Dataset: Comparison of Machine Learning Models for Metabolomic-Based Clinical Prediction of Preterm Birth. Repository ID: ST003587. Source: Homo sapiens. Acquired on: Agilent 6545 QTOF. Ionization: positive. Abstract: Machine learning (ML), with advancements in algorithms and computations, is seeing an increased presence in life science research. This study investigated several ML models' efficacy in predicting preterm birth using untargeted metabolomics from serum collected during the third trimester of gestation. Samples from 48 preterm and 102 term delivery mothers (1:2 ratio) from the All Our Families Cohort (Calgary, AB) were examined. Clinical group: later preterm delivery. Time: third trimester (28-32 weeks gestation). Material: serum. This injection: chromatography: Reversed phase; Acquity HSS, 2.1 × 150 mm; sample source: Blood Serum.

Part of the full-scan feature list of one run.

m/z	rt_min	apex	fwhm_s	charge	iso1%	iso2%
225.073	4.08	4.6e2	12	-	-	-
144.983	4.08	3.7e2	6	-	-	-
130.007	4.08	3.7e2	6	-	-	-
167.013	4.09	6.4e2	112	-	-	-
115.040	4.09	4.3e2	6	-	-	-
169.085	4.09	4.2e2	6	-	-	-
243.120	4.10	8.7e2	6	-	-	-
197.114	4.10	4.3e2	4	-	-	-
95.086	4.10	4.1e2	4	-	-	-
185.078	4.10	1.4e3	5	-	-	-
275.080	4.10	4.5e2	5	-	-	-
259.115	4.11	8.1e2	8	-	-	-
172.102	4.11	4.0e2	4	-	-	-
289.125	4.11	2.7e2	2	-	-	-
227.125	4.12	4.2e2	5	-	-	-
255.083	4.12	3.4e2	3	-	-	-
441.246	4.12	2.7e2	2	-	-	-
264.125	4.13	7.3e2	3	-	-	-
289.152	4.13	3.2e2	7	-	-	-
199.094	4.13	2.8e2	3	-	-	-
173.030	4.13	2.4e2	2	-	-	-
193.143	4.14	4.5e2	3	-	-	-
193.084	4.14	1.4e3	4	-	-	-
202.084	4.14	1.0e3	4	-	-	-
251.124	4.14	3.4e2	4	-	-	-
295.078	4.14	3.4e2	2	-	-	-
140.951	4.14	2.5e2	5	-	-	-
344.193	4.15	1.1e3	8	-	-	-
186.068	4.15	6.2e2	4	-	-	-
141.091	4.15	4.1e2	3	-	-	-
163.073	4.16	1.5e3	3	-	-	-
241.104	4.16	1.5e3	4	-	-	-
263.138	4.16	4.6e2	5	-	-	-
391.201	4.16	6.2e2	3	-	-	-
271.115	4.16	5.0e2	8	-	-	-
189.050	4.16	4.2e2	2	-	-	-
201.110	4.16	3.6e2	3	-	-	-
144.984	4.16	3.3e2	6	-	-	-
221.128	4.17	4.6e2	3	-	-	-
172.550	4.17	4.6e2	3	-	-	-
515.282	4.17	3.2e2	5	-	-	-
366.237	4.17	1.1e3	3	-	-	-
200.164	4.18	5.2e2	2	-	-	-
445.248	4.18	4.2e2	3	-	-	-
943.988	4.18	4.0e2	48	-	-	-
309.081	4.18	3.7e2	2	-	-	-
213.073	4.19	1.3e3	3	-	-	-
152.036	4.19	6.9e2	3	-	-	-
497.271	4.19	3.7e2	3	-	-	-
259.039	4.19	3.6e2	2	-	-	-
165.053	4.19	3.4e2	1	-	-	-
192.942	4.19	2.5e2	3	-	-	-
750.422	4.19	7.3e2	10	-	-	-
541.297	4.19	7.2e2	17	-	-	-
113.986	4.19	4.8e2	3	-	-	-
302.990	4.19	2.9e2	1	-	-	-
224.029	4.20	1.4e3	3	-	-	-
155.013	4.20	8.9e2	3	-	-	-
114.128	4.20	6.1e2	3	-	-	-
77.039	4.20	4.7e2	2	-	-	-
201.138	4.20	3.7e2	2	-	-	-
333.148	4.20	8.5e2	3	-	-	-
291.167	4.20	6.1e2	6	-	-	-
218.012	4.20	6.1e2	4	-	-	-
88.933	4.20	3.0e2	4	-	-	-
275.137	4.20	2.6e2	2	-	-	-
372.497	4.21	3.2e2	3	-	-	-
173.031	4.21	2.4e2	2	-	-	-
197.115	4.21	9.8e2	5	-	-	-
294.085	4.21	4.7e2	5	-	-	-
193.143	4.22	8.8e2	5	-	-	-
213.012	4.22	7.0e2	3	-	-	-
407.188	4.22	3.9e2	3	-	-	-
116.550	4.22	2.9e2	2	-	-	-
148.562	4.23	7.6e2	2	-	-	-
301.095	4.23	3.4e2	1	-	-	-
64.016	4.23	2.8e2	2	-	-	-
217.130	4.24	1.2e3	6	-	-	-
123.081	4.24	7.5e2	3	-	-	-
614.780	4.24	7.3e2	3	2	59	-
402.862	4.24	4.3e2	3	-	-	-
402.235	4.24	9.2e2	4	-	-	-
311.886	4.24	4.8e2	3	-	-	-
511.761	4.24	3.6e2	2	-	-	-
415.512	4.25	8.8e2	4	3	70	-
278.099	4.25	5.7e2	6	-	-	-
285.130	4.25	3.7e2	4	-	-	-
652.366	4.25	7.9e2	11	1	48	-
129.090	4.25	4.1e2	2	-	-	-
510.758	4.26	1.5e3	3	2	59	-
705.391	4.26	3.0e2	3	-	-	-
450.880	4.26	9.6e2	3	3	75	-
253.140	4.26	6.0e2	3	-	-	-
643.291	4.26	5.4e2	2	2	58	-
626.350	4.26	4.8e2	16	-	-	-
686.807	4.27	1.2e3	4	2	67	-
767.429	4.27	6.1e2	5	-	-	-
434.519	4.27	5.7e2	4	3	67	-
326.140	4.27	4.3e2	2	-	-	-
697.797	4.27	4.1e2	3	2	70	-
347.899	4.27	1.2e3	3	2	26	-
303.154	4.27	7.2e2	2	-	-	-
229.104	4.27	6.9e2	12	-	-	-
768.847	4.27	5.2e2	4	2	82	-
364.222	4.27	3.8e2	9	-	-	-
175.073	4.27	3.6e2	2	-	-	-
179.155	4.27	3.3e2	2	-	-	-
421.869	4.27	3.3e2	3	-	-	-
348.149	4.28	7.5e2	4	-	-	-
203.138	4.28	5.6e2	4	-	-	-
169.085	4.28	5.6e2	9	-	-	-
694.789	4.28	4.4e2	3	2	90	-
225.073	4.28	3.6e2	6	-	-	-
208.095	4.29	3.7e2	2	-	-	-
208.130	4.29	3.4e2	2	-	-	-
205.084	4.29	3.3e2	2	-	-	-
186.149	4.29	1.2e3	3	-	-	-
177.052	4.29	4.4e2	4	-	-	-
227.088	4.30	6.1e2	5	-	-	-
314.216	4.30	3.5e2	2	-	-	-
256.190	4.30	1.5e3	4	-	-	-
191.068	4.30	1.3e3	5	-	-	-
238.180	4.30	1.1e3	4	-	-	-
224.126	4.31	5.8e2	8	-	-	-
243.120	4.31	3.5e2	5	-	-	-
144.984	4.31	2.6e2	2	-	-	-
194.115	4.31	7.8e2	4	-	-	-
363.198	4.32	1.3e3	4	-	-	-
135.081	4.32	3.9e2	2	-	-	-
432.279	4.32	3.5e2	2	-	-	-
552.314	4.32	2.5e2	2	-	-	-
283.114	4.32	3.5e2	3	-	-	-
441.738	4.33	6.6e2	11	2	58	-
400.219	4.33	4.1e2	11	-	-	-
456.247	4.33	3.4e2	3	-	-	-
176.065	4.33	6.7e2	4	-	-	-
165.102	4.33	6.1e2	3	-	-	-
860.487	4.34	1.4e3	8	1	47	-
376.656	4.34	1.3e3	3	2	39	-
755.310	4.34	4.7e2	3	2	65	-
878.497	4.34	4.1e2	7	-	-	-
91.007	4.34	3.7e2	11	-	-	-
275.136	4.34	2.8e2	1	-	-	-
744.320	4.35	1.5e3	3	2	69	-
376.906	4.35	9.3e2	4	-	-	-
196.050	4.35	8.0e2	3	-	-	-
386.203	4.35	5.7e2	3	-	-	-
752.302	4.35	5.2e2	3	2	82	-
125.071	4.35	3.8e2	2	-	-	-
971.553	4.35	3.5e2	11	-	-	-
97.968	4.35	2.6e2	2	-	-	-
489.222	4.35	1.6e3	3	3	75	-
707.408	4.35	1.2e3	4	1	45	-
214.104	4.35	5.5e2	3	-	-	-
763.434	4.35	5.4e2	15	1	58	-
207.062	4.35	3.8e2	14	-	-	-
257.135	4.35	3.7e2	2	-	-	-
737.418	4.35	3.1e2	7	-	-	-
263.149	4.36	7.8e2	3	-	-	-
419.756	4.36	3.9e2	7	-	-	-
247.141	4.36	9.1e2	3	-	-	-
560.312	4.36	3.6e2	3	-	-	-
173.030	4.36	3.0e2	3	-	-	-
88.932	4.36	2.9e2	9	-	-	-
139.075	4.37	7.0e2	5	-	-	-
114.092	4.37	4.5e2	4	-	-	-
86.518	4.37	3.5e2	4	-	-	-
238.100	4.38	5.9e2	3	-	-	-
166.122	4.38	1.0e3	3	-	-	-
303.141	4.39	1.0e3	7	-	-	-
246.023	4.39	5.7e2	2	-	-	-
501.293	4.39	3.0e2	3	-	-	-
220.934	4.39	2.7e2	3	-	-	-
293.084	4.40	9.1e2	3	-	-	-
506.277	4.40	6.8e2	13	-	-	-
227.088	4.40	4.6e2	3	-	-	-
528.290	4.40	4.0e2	10	-	-	-
475.290	4.40	4.0e2	9	-	-	-
179.068	4.40	3.9e2	4	-	-	-
173.107	4.40	3.2e2	2	-	-	-
243.120	4.40	2.9e2	1	-	-	-
254.108	4.40	5.3e2	5	-	-	-
161.058	4.40	4.5e2	3	-	-	-
235.070	4.40	3.9e2	3	-	-	-
377.176	4.41	5.4e2	3	-	-	-
150.091	4.41	3.5e2	2	-	-	-
497.272	4.41	1.2e3	14	-	-	-
402.234	4.42	1.5e3	4	-	-	-
739.329	4.42	4.8e2	4	2	78	-
303.166	4.42	4.3e2	10	-	-	-
192.099	4.42	4.3e2	4	-	-	-
111.117	4.43	1.3e3	3	-	-	-
238.111	4.43	7.2e2	3	-	-	-
477.305	4.43	6.9e2	8	-	-	-
169.120	4.43	5.8e2	2	-	-	-
183.101	4.43	5.0e2	6	-	-	-
225.073	4.43	4.9e2	7	-	-	-
283.114	4.43	3.3e2	4	-	-	-
69.070	4.43	3.0e2	2	-	-	-
749.382	4.44	3.7e2	2	-	-	-
420.734	4.44	3.2e2	2	-	-	-
497.773	4.45	6.8e2	12	-	-	-
209.114	4.45	3.2e2	3	-	-	-
287.176	4.45	3.7e2	3	-	-	-
275.136	4.46	1.5e3	4	-	-	-
248.125	4.46	6.7e2	3	-	-	-
347.159	4.46	3.8e2	3	-	-	-
140.951	4.46	2.6e2	3	-	-	-
455.262	4.46	8.2e2	5	-	-	-
257.099	4.46	5.9e2	6	-	-	-
193.084	4.47	8.9e2	5	-	-	-
258.131	4.47	5.6e2	10	-	-	-
506.778	4.47	3.3e2	9	-	-	-
222.110	4.47	3.2e2	1	-	-	-
229.104	4.47	3.1e2	2	-	-	-
269.135	4.47	3.0e2	3	-	-	-
251.088	4.47	4.9e2	4	-	-	-
476.303	4.47	3.5e2	2	-	-	-
207.099	4.48	5.1e2	9	-	-	-
212.118	4.48	3.4e2	2	-	-	-
97.969	4.48	2.8e2	10	-	-	-
407.224	4.49	8.7e2	3	-	-	-
91.006	4.49	4.2e2	4	-	-	-
341.215	4.49	4.0e2	2	-	-	-
101.058	4.49	2.7e2	2	-	-	-
358.242	4.50	1.4e3	3	-	-	-
179.068	4.50	5.0e2	6	-	-	-
185.128	4.50	4.2e2	3	-	-	-
232.153	4.50	3.7e2	2	-	-	-
254.136	4.51	1.2e3	3	-	-	-
175.074	4.51	7.9e2	3	-	-	-
583.824	4.52	4.0e2	7	-	-	-
192.941	4.52	3.1e2	6	-	-	-
420.733	4.53	4.6e2	6	-	-	-
511.287	4.53	2.9e2	5	-	-	-
552.806	4.53	1.3e3	11	2	62	-
818.476	4.53	5.0e2	13	-	-	-
476.768	4.53	4.0e2	10	-	-	-
283.114	4.53	2.3e2	2	-	-	-
192.099	4.54	8.5e2	3	-	-	-
566.329	4.54	5.5e2	11	-	-	-
229.105	4.54	7.5e2	5	-	-	-
561.811	4.54	5.8e2	15	2	67	-
329.156	4.54	3.6e2	4	-	-	-
285.130	4.54	2.5e2	2	-	-	-
504.279	4.56	5.0e2	13	2	54	-
530.823	4.56	3.0e2	7	-	-	-
608.340	4.56	1.1e3	13	2	60	-
210.110	4.56	9.4e2	3	-	-	-
248.126	4.56	7.0e2	3	-	-	-
166.086	4.56	5.0e2	5	-	-	-
182.096	4.57	1.3e3	3	-	-	-
253.140	4.57	6.2e2	4	-	-	-
476.267	4.57	5.9e2	14	-	-	-
269.099	4.57	3.9e2	2	-	-	-
386.203	4.57	6.1e2	6	-	-	-
224.128	4.57	5.5e2	3	-	-	-
588.373	4.57	5.3e2	4	-	-	-
294.690	4.57	4.6e2	4	-	-	-
144.983	4.57	3.8e2	5	-	-	-
183.100	4.57	3.6e2	3	-	-	-
249.109	4.57	3.2e2	2	-	-	-
356.881	4.57	3.0e2	9	-	-	-
258.112	4.58	1.1e3	3	-	-	-
639.358	4.58	3.4e2	10	-	-	-
531.326	4.58	2.4e2	2	-	-	-
617.345	4.58	4.9e2	14	-	-	-
560.316	4.59	3.2e2	9	-	-	-
358.209	4.59	8.4e2	4	-	-	-
196.096	4.59	4.6e2	4	-	-	-
273.129	4.59	4.1e2	13	-	-	-
617.846	4.60	3.2e2	8	-	-	-
123.081	4.61	6.4e2	7	-	-	-
460.733	4.61	5.4e2	4	-	-	-
199.131	4.61	8.1e2	4	-	-	-
212.071	4.61	6.0e2	3	-	-	-
221.115	4.62	3.9e2	4	-	-	-
128.107	4.62	1.5e3	3	-	-	-
347.166	4.62	7.5e2	7	-	-	-
402.235	4.62	5.8e2	3	-	-	-
428.242	4.62	3.1e2	2	-	-	-
251.088	4.62	2.9e2	3	-	-	-
150.089	4.63	1.3e3	3	-	-	-
239.070	4.63	1.0e3	3	-	-	-
58.065	4.63	7.0e2	3	-	-	-
138.063	4.63	5.2e2	3	-	-	-
211.144	4.63	5.0e2	4	-	-	-
104.044	4.63	9.3e2	3	-	-	-
245.086	4.63	5.1e2	3	-	-	-
193.078	4.63	4.5e2	2	-	-	-
192.941	4.63	3.5e2	7	-	-	-
227.087	4.63	3.2e2	4	-	-	-
239.088	4.64	1.5e3	4	-	-	-
209.078	4.64	6.9e2	7	-	-	-
265.104	4.64	5.7e2	8	-	-	-
192.102	4.64	6.2e2	3	-	-	-
451.250	4.64	4.1e2	3	-	-	-
139.075	4.65	3.7e2	5	-	-	-
184.003	4.65	3.6e2	18	-	-	-
221.078	4.66	4.8e2	3	-	-	-
97.065	4.66	3.2e2	7	-	-	-
469.276	4.66	3.0e2	4	-	-	-
641.891	4.66	2.6e2	2	-	-	-
137.096	4.67	2.6e2	3	-	-	-
402.268	4.67	1.3e3	3	-	-	-
513.302	4.67	9.2e2	5	-	-	-
663.874	4.67	9.1e2	13	1	41	-
307.098	4.67	3.0e2	2	-	-	-
88.932	4.67	2.7e2	3	-	-	-
183.063	4.68	1.5e3	3	-	-	-
205.044	4.68	6.3e2	3	-	-	-
559.813	4.68	4.9e2	15	-	-	-
615.347	4.68	4.3e2	16	-	-	-
191.068	4.68	4.0e2	3	-	-	-
329.155	4.68	2.9e2	2	-	-	-
602.339	4.68	2.5e2	4	-	-	-
233.114	4.69	7.4e2	3	-	-	-
929.543	4.69	3.8e2	9	-	-	-
279.120	4.69	3.7e2	4	-	-	-
694.892	4.69	3.1e2	6	-	-	-
169.085	4.69	3.7e2	4	-	-	-
428.243	4.69	2.7e2	3	-	-	-
286.237	4.70	6.9e2	3	-	-	-
664.376	4.70	6.8e2	12	-	-	-
531.801	4.70	6.7e2	11	-	-	-
231.906	4.70	2.6e2	4	-	-	-
261.156	4.70	8.6e2	3	-	-	-
719.910	4.70	7.6e2	11	2	67	-
350.224	4.70	6.0e2	5	-	-	-
217.143	4.70	5.1e2	3	-	-	-
672.879	4.70	4.7e2	14	2	89	-
143.036	4.70	4.2e2	2	-	-	-
471.736	4.71	1.4e3	3	2	51	-
229.106	4.71	1.0e3	4	-	-	-
386.204	4.71	5.4e2	4	-	-	-
283.151	4.71	5.3e2	6	-	-	-
250.143	4.71	4.3e2	2	-	-	-
143.117	4.71	3.4e2	2	-	-	-
750.426	4.71	3.3e2	8	-	-	-
615.849	4.71	3.2e2	7	-	-	-
735.437	4.72	1.0e3	14	-	-	-
471.194	4.72	6.1e2	3	-	-	-
728.413	4.72	5.3e2	11	2	77	-
695.393	4.72	3.1e2	6	-	-	-
163.549	4.72	6.3e2	3	-	-	-
587.335	4.72	6.3e2	11	2	74	-
211.130	4.72	6.1e2	4	-	-	-
238.180	4.72	5.1e2	4	-	-	-
670.881	4.72	4.3e2	13	-	-	-
532.302	4.72	4.2e2	11	-	-	-
189.051	4.72	3.3e2	1	-	-	-
144.983	4.72	3.2e2	6	-	-	-
397.158	4.72	3.0e2	6	-	-	-
569.313	4.73	1.4e3	3	1	23	-
727.412	4.73	2.9e2	2	-	-	-
219.099	4.73	7.6e2	4	-	-	-
335.135	4.73	7.1e2	3	-	-	-
314.809	4.73	3.0e2	3	-	-	-
624.370	4.74	1.1e3	11	1	39	-
283.114	4.74	4.6e2	10	-	-	-
783.946	4.74	4.4e2	11	2	103	-
110.008	4.74	3.7e2	38	-	-	-
678.396	4.74	2.8e2	6	-	-	-
719.408	4.74	8.7e2	13	-	-	-
774.942	4.74	6.9e2	11	2	98	-
806.461	4.74	3.0e2	7	-	-	-
472.283	4.74	2.2e2	2	-	-	-
483.275	4.75	1.2e3	17	2	61	-
225.110	4.75	1.1e3	8	-	-	-
279.096	4.75	3.1e2	2	-	-	-
608.757	4.75	5.5e2	3	-	-	-
257.089	4.75	5.0e2	3	-	-	-
221.114	4.75	3.4e2	7	-	-	-
168.138	4.76	8.1e2	3	-	-	-
427.740	4.76	5.6e2	16	-	-	-
677.397	4.76	5.3e2	13	-	-	-
597.766	4.76	5.2e2	3	2	61	-
411.495	4.76	4.9e2	2	-	-	-
671.382	4.76	3.9e2	12	-	-	-
106.004	4.77	3.8e2	12	-	-	-
839.982	4.77	3.4e2	8	-	-	-
329.156	4.77	3.3e2	6	-	-	-
144.983	4.77	3.0e2	5	-	-	-
253.140	4.77	6.1e2	8	-	-	-
615.849	4.77	3.3e2	2	-	-	-
643.370	4.78	5.2e2	12	-	-	-
736.439	4.78	4.2e2	11	-	-	-
414.235	4.78	3.3e2	16	-	-	-
830.476	4.78	6.3e2	11	-	-	-
834.496	4.78	5.0e2	9	-	-	-
839.480	4.78	4.6e2	11	-	-	-
781.950	4.78	3.1e2	7	-	-	-
131.002	4.78	2.8e2	4	-	-	-
251.175	4.79	1.4e3	3	-	-	-
209.114	4.79	1.2e3	4	-	-	-
239.089	4.79	1.2e3	4	-	-	-
391.192	4.79	5.5e2	6	-	-	-
726.917	4.79	2.9e2	10	-	-	-
698.403	4.79	6.0e2	12	-	-	-
121.088	4.79	5.5e2	4	-	-	-
